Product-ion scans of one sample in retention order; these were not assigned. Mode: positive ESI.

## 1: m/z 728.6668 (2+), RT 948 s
81.0695 | 0.04
88.9439 | 0.04
91.9979 | 0.08
94.2464 | 0.04
100.1119 | 0.05
105.0697 | 0.26
117.0697 | 0.10
131.0856 | 0.16
135.1997 | 0.04
145.1013 | 0.06
184.0735 | 0.10
189.1741 | 0.04
271.7102 | 0.05
355.2994 | 0.14
361.0462 | 0.05
382.3864 | 0.06
384.3260 | 1.00
401.3525 | 0.47
647.6316 | 0.10
665.5996 | 0.06
695.8494 | 0.05
743.5822 | 0.05

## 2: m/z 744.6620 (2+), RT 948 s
60.0810 | 0.11
60.2465 | 0.08
105.0696 | 0.60
110.3168 | 0.08
122.0963 | 0.19
131.0858 | 0.18
145.1008 | 0.13
215.2908 | 0.09
379.9033 | 0.08
382.3093 | 0.30
384.3257 | 1.00
386.3411 | 0.76
399.3370 | 0.23
400.3225 | 0.11
401.3511 | 0.50
403.3667 | 0.22
417.3441 | 0.15
423.7789 | 0.09
634.3871 | 0.08
648.5480 | 0.08
663.5827 | 0.17
681.5908 | 0.13

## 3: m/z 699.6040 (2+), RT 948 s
62.4940 | 0.11
64.0116 | 0.11
65.9477 | 0.11
76.2935 | 0.13
77.9457 | 0.11
99.3356 | 0.11
105.0698 | 0.69
122.0964 | 0.16
131.0856 | 0.21
173.8243 | 0.14
179.5832 | 0.11
236.2625 | 0.15
237.7918 | 0.12
355.2994 | 0.21
382.3088 | 0.39
384.3264 | 1.00
399.3374 | 0.29
400.3209 | 0.16
401.3515 | 0.44
417.3435 | 0.15

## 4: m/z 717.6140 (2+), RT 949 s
60.0809 | 0.11
91.9979 | 0.13
105.0699 | 1.00
117.0697 | 0.14
122.0961 | 0.18
131.0854 | 0.20
145.1010 | 0.08
184.0733 | 0.13
303.9779 | 0.09
355.2985 | 0.08
358.3102 | 0.11
359.3124 | 0.11
372.3261 | 0.21
382.3093 | 0.17
384.3256 | 0.70
385.3278 | 0.22
386.3420 | 0.15
387.3441 | 0.18
399.3344 | 0.24
401.3519 | 0.31
402.3575 | 0.10
417.3487 | 0.15

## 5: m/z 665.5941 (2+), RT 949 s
59.0494 | 0.03
60.3309 | 0.02
61.4005 | 0.02
83.0855 | 0.03
85.1016 | 0.03
95.0853 | 0.04
100.1120 | 0.86
105.0696 | 0.06
113.0681 | 0.02
117.0695 | 0.04
117.1385 | 0.21
131.0851 | 0.04
235.7256 | 0.02
364.3568 | 0.20
366.3720 | 0.22
381.3837 | 1.00
383.3990 | 0.94
384.3254 | 0.09
616.6342 | 0.02
647.6448 | 0.63

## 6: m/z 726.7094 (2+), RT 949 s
75.9554 | 0.04
83.4411 | 0.04
84.4714 | 0.04
100.1120 | 0.41
120.0761 | 0.04
126.3300 | 0.04
268.5649 | 0.05
308.2462 | 0.04
348.3367 | 0.05
352.9153 | 0.04
356.1545 | 0.06
364.3570 | 0.26
381.3839 | 1.00
382.3105 | 0.06
384.3234 | 0.09
399.3363 | 0.08
645.6289 | 0.62
695.3096 | 0.05

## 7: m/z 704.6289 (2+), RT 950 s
105.0698 | 0.71
106.0731 | 0.31
117.0700 | 0.21
122.0963 | 0.17
131.0856 | 0.28
132.0889 | 0.13
356.2989 | 0.13
357.3044 | 0.13
358.3105 | 0.44
359.3128 | 0.95
360.3160 | 0.48
376.3390 | 0.14
377.3428 | 0.14
384.3248 | 0.34
385.3296 | 1.00
386.3320 | 1.00
387.3358 | 0.30
402.3520 | 0.42
403.3575 | 0.40
404.3619 | 0.11
641.5898 | 0.12
704.6356 | 0.30

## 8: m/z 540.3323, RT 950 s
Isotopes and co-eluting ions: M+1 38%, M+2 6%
51.0433 | 0.69
57.9905 | 0.72
91.9981 | 1.00
131.8852 | 0.80
132.9429 | 0.88
215.2427 | 0.91

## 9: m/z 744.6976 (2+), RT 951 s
53.7889 | 0.07
59.0606 | 0.07
60.0808 | 0.07
105.0698 | 0.57
113.1755 | 0.08
117.0699 | 0.15
121.1015 | 0.09
122.0963 | 0.15
131.0854 | 0.18
172.7317 | 0.07
304.5677 | 0.08
328.5975 | 0.08
355.3000 | 0.12
382.3091 | 0.26
384.3250 | 1.00
386.3403 | 0.74
399.3348 | 0.20
401.3513 | 0.35
403.3676 | 0.22
417.3474 | 0.14
467.9680 | 0.09
663.5798 | 0.16

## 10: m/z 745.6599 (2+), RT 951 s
67.3471 | 0.08
72.0809 | 0.08
73.9130 | 0.08
86.6496 | 0.11
105.0699 | 0.36
131.0863 | 0.10
161.1024 | 0.11
174.2940 | 0.08
270.5254 | 0.08
314.5773 | 0.09
342.0794 | 0.08
384.3251 | 1.00
385.3282 | 0.30
386.3425 | 0.23
387.3440 | 0.18
399.4617 | 0.09
401.3565 | 0.39
402.3541 | 0.20
516.0352 | 0.10
533.7755 | 0.09
665.5926 | 0.26
682.0442 | 0.09

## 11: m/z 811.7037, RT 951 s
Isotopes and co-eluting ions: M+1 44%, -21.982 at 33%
90.0620 | 0.04
91.9987 | 0.04
111.0916 | 1.00
116.0898 | 0.05
215.2700 | 0.04
484.7671 | 0.05
506.1833 | 0.06
635.3325 | 0.05

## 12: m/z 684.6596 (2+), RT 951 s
83.0852 | 0.11
91.9915 | 0.22
100.1120 | 0.44
101.1155 | 0.26
105.0697 | 0.49
117.0699 | 0.28
122.0965 | 0.13
131.0854 | 0.31
145.1011 | 0.18
184.0735 | 0.37
365.3607 | 0.25
366.3622 | 0.15
381.3831 | 0.15
382.3848 | 0.52
383.3894 | 0.76
384.3245 | 0.74
384.3928 | 0.15
385.3292 | 1.00
401.3519 | 0.24
402.3545 | 0.39
646.6289 | 0.11
648.6381 | 0.78

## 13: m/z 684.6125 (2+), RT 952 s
100.1120 | 0.50
101.1152 | 0.10
105.0699 | 0.63
117.0696 | 0.23
131.0853 | 0.21
145.1012 | 0.10
184.0733 | 0.48
185.0762 | 0.11
195.8751 | 0.10
229.6679 | 0.11
356.2999 | 0.16
365.3608 | 0.19
381.3826 | 0.14
382.3860 | 0.63
383.3900 | 0.63
384.3253 | 0.79
384.3918 | 0.37
385.3292 | 1.00
401.3497 | 0.16
402.3553 | 0.21
467.9877 | 0.12
648.6347 | 0.79

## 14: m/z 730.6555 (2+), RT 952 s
74.0964 | 0.06
105.0698 | 0.39
117.0698 | 0.08
122.0962 | 0.07
131.0854 | 0.11
145.1012 | 0.04
355.2992 | 0.08
367.2999 | 0.03
384.3256 | 0.55
385.3277 | 0.03
386.3412 | 1.00
401.3521 | 0.26
403.3676 | 0.23
667.6127 | 0.08

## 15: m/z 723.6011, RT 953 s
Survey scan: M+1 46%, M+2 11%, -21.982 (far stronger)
61.9318 | 0.03
103.0964 | 0.03
224.9518 | 0.03
309.0334 | 0.03
384.0166 | 0.04
418.2717 | 0.03
723.6000 | 1.00

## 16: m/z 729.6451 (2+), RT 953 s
105.0697 | 0.37
117.0697 | 0.22
122.0959 | 0.06
131.0853 | 0.29
143.0846 | 0.05
145.1008 | 0.15
184.0729 | 0.07
287.8434 | 0.04
314.2486 | 0.05
354.7198 | 0.05
355.2999 | 0.14
366.7070 | 0.05
384.3254 | 1.00
385.3288 | 0.34
386.3375 | 0.06
387.4714 | 0.05
401.3525 | 0.41
402.3583 | 0.21
412.3560 | 0.54
429.3816 | 0.23
465.1999 | 0.05
480.3741 | 0.05

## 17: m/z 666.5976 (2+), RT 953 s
79.0313 | 0.05
100.1119 | 1.00
101.1154 | 0.12
101.5865 | 0.06
105.0696 | 0.09
114.5319 | 0.05
116.1982 | 0.05
117.1385 | 0.24
144.3846 | 0.05
159.7482 | 0.05
168.8349 | 0.06
226.7085 | 0.06
364.3580 | 0.13
365.3589 | 0.12
366.3743 | 0.12
367.3773 | 0.14
372.0504 | 0.05
381.3832 | 0.46
382.3868 | 0.75
383.4016 | 0.32
384.4026 | 0.66
648.6472 | 0.72

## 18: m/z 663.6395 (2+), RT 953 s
56.1147 | 0.06
60.0229 | 0.06
60.3114 | 0.07
75.8027 | 0.08
81.4704 | 0.08
88.9258 | 0.06
100.1121 | 0.55
105.1129 | 0.07
117.1387 | 0.10
129.6277 | 0.06
142.2725 | 0.07
174.0374 | 0.07
195.4549 | 0.07
215.2290 | 0.08
304.3317 | 0.08
320.1762 | 0.08
364.3573 | 0.18
381.3835 | 1.00
422.8940 | 0.10
439.2056 | 0.11
495.2635 | 0.33
645.6279 | 0.26

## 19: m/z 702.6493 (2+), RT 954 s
105.0698 | 0.62
117.0697 | 0.21
122.0963 | 0.09
131.0855 | 0.23
132.0888 | 0.06
143.0855 | 0.04
145.1011 | 0.10
159.1166 | 0.05
173.1323 | 0.04
187.1482 | 0.06
201.1640 | 0.04
355.2991 | 0.16
356.3016 | 0.10
358.3100 | 0.86
367.2980 | 0.04
375.3363 | 0.21
384.3255 | 1.00
385.3290 | 0.73
401.3517 | 0.42
402.3557 | 0.31
639.5828 | 0.08
666.6016 | 0.08

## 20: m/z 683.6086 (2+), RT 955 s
83.0855 | 0.05
100.1120 | 0.71
101.1153 | 0.20
105.0698 | 0.25
117.0695 | 0.14
117.1384 | 0.13
131.0854 | 0.17
145.1003 | 0.04
159.1163 | 0.05
173.1322 | 0.04
184.0735 | 0.46
355.2976 | 0.12
364.3558 | 0.10
365.3606 | 0.25
366.3638 | 0.14
367.2997 | 0.05
381.3835 | 0.45
382.3865 | 1.00
383.3898 | 0.58
384.3256 | 0.79
401.3513 | 0.23
647.6349 | 0.90

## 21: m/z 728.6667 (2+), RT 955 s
81.0701 | 0.04
105.0697 | 0.21
117.0699 | 0.13
122.0968 | 0.04
131.0852 | 0.17
145.1011 | 0.04
164.1252 | 0.03
184.0735 | 0.12
187.1479 | 0.05
268.2322 | 0.04
312.3241 | 0.03
324.2283 | 0.03
355.2991 | 0.13
367.2984 | 0.08
383.3878 | 0.03
384.2757 | 0.05
384.3254 | 1.00
386.3420 | 0.05
401.3524 | 0.50
547.7993 | 0.04
647.6313 | 0.05
665.5927 | 0.12

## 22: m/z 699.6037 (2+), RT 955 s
52.0459 | 0.09
53.0499 | 0.10
60.3787 | 0.09
89.9560 | 0.09
97.1884 | 0.10
105.0697 | 0.66
117.0696 | 0.11
122.0967 | 0.17
131.0856 | 0.34
171.1159 | 0.12
184.0739 | 0.30
264.0899 | 0.10
324.0061 | 0.12
335.4121 | 0.11
355.2973 | 0.14
367.3006 | 0.15
382.3123 | 0.66
384.3264 | 1.00
399.3355 | 0.31
401.3519 | 0.40
417.3464 | 0.25
667.9580 | 0.12

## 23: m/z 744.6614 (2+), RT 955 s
60.0809 | 0.08
72.8606 | 0.09
72.9025 | 0.08
75.1669 | 0.08
105.0696 | 0.77
122.0963 | 0.16
131.0854 | 0.16
145.1006 | 0.10
232.2069 | 0.08
300.3720 | 0.10
355.2978 | 0.13
382.3103 | 0.19
384.3253 | 1.00
386.3412 | 0.73
399.3356 | 0.22
401.3523 | 0.50
403.3669 | 0.20
417.3461 | 0.19
421.8342 | 0.09
663.5756 | 0.18
665.6907 | 0.09
681.5934 | 0.13

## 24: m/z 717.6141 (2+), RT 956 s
105.0697 | 0.97
106.0730 | 0.09
117.0696 | 0.26
122.0963 | 0.26
131.0855 | 0.29
184.0723 | 0.17
201.1637 | 0.10
355.3005 | 0.15
358.3095 | 0.14
359.3143 | 0.10
372.3250 | 0.30
375.3347 | 0.10
382.3088 | 0.20
384.3252 | 1.00
385.3277 | 0.46
386.3399 | 0.17
387.3434 | 0.32
399.3351 | 0.29
400.3204 | 0.19
401.3503 | 0.37
402.3539 | 0.14
417.3466 | 0.24

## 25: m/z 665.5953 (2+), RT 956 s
55.0544 | 0.04
59.0493 | 0.02
61.4982 | 0.02
83.0855 | 0.06
95.0853 | 0.03
97.1012 | 0.03
100.1120 | 0.98
105.0698 | 0.05
117.0692 | 0.03
117.1385 | 0.24
131.0856 | 0.04
145.1003 | 0.03
329.9070 | 0.02
364.1041 | 0.03
364.3567 | 0.28
366.3719 | 0.23
381.3832 | 1.00
383.3991 | 0.99
384.3262 | 0.10
407.1923 | 0.03
479.3541 | 0.03
647.6445 | 0.79

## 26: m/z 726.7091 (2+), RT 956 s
79.7577 | 0.04
99.9686 | 0.05
100.1119 | 0.38
103.4244 | 0.06
117.1383 | 0.08
130.0369 | 0.05
131.0857 | 0.07
171.9787 | 0.05
191.2819 | 0.05
202.0148 | 0.06
227.9615 | 0.05
364.3564 | 0.19
381.3833 | 1.00
382.3113 | 0.11
382.3865 | 0.08
384.3264 | 0.11
399.3340 | 0.05
426.5636 | 0.05
600.4467 | 0.05
630.6461 | 0.05
645.6291 | 0.76
681.7000 | 0.06

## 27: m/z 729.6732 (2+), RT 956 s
73.9203 | 0.05
105.0697 | 0.47
106.0730 | 0.05
117.0698 | 0.28
122.0959 | 0.09
131.0856 | 0.38
145.1011 | 0.12
173.1318 | 0.07
184.0730 | 0.11
201.1632 | 0.05
215.1801 | 0.06
355.2984 | 0.11
357.6298 | 0.05
383.3302 | 0.08
384.3254 | 1.00
385.3278 | 0.43
386.3386 | 0.05
401.3515 | 0.32
402.3549 | 0.19
412.3571 | 0.47
429.3831 | 0.18
666.5946 | 0.08

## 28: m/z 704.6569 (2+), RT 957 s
105.0697 | 0.62
106.0733 | 0.26
117.0703 | 0.19
131.0856 | 0.16
132.0891 | 0.17
356.3032 | 0.23
358.3108 | 0.33
359.3134 | 0.62
360.3160 | 0.35
375.3375 | 0.11
376.3394 | 0.14
384.3255 | 0.30
385.3299 | 1.00
386.3314 | 0.97
387.3347 | 0.35
401.3516 | 0.19
402.3543 | 0.59
403.3596 | 0.51
404.3631 | 0.29
641.5835 | 0.12
668.6061 | 0.13
733.9506 | 0.11

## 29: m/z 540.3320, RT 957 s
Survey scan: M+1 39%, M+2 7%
67.0305 | 0.85
103.1232 | 0.85
480.3139 | 1.00

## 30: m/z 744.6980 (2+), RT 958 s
60.0808 | 0.14
103.7268 | 0.09
105.0697 | 0.71
117.0698 | 0.14
122.0962 | 0.15
122.5571 | 0.09
131.0852 | 0.18
143.0859 | 0.11
145.1019 | 0.13
174.4390 | 0.08
215.5399 | 0.08
382.3089 | 0.21
384.3263 | 1.00
386.3411 | 0.93
399.3375 | 0.13
400.3165 | 0.16
401.3506 | 0.52
403.3687 | 0.19
417.3436 | 0.10
663.5750 | 0.19
667.6113 | 0.15
681.5944 | 0.10

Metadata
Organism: Homo sapiens
Mass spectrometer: Thermo Q Exactive Orbitrap
Sample: material: lung cancer cells; genotype: wild type; method: reversed phase C30, positive mode; strain: A549; time: 24 hours; sample source: A549 cell line
Dataset: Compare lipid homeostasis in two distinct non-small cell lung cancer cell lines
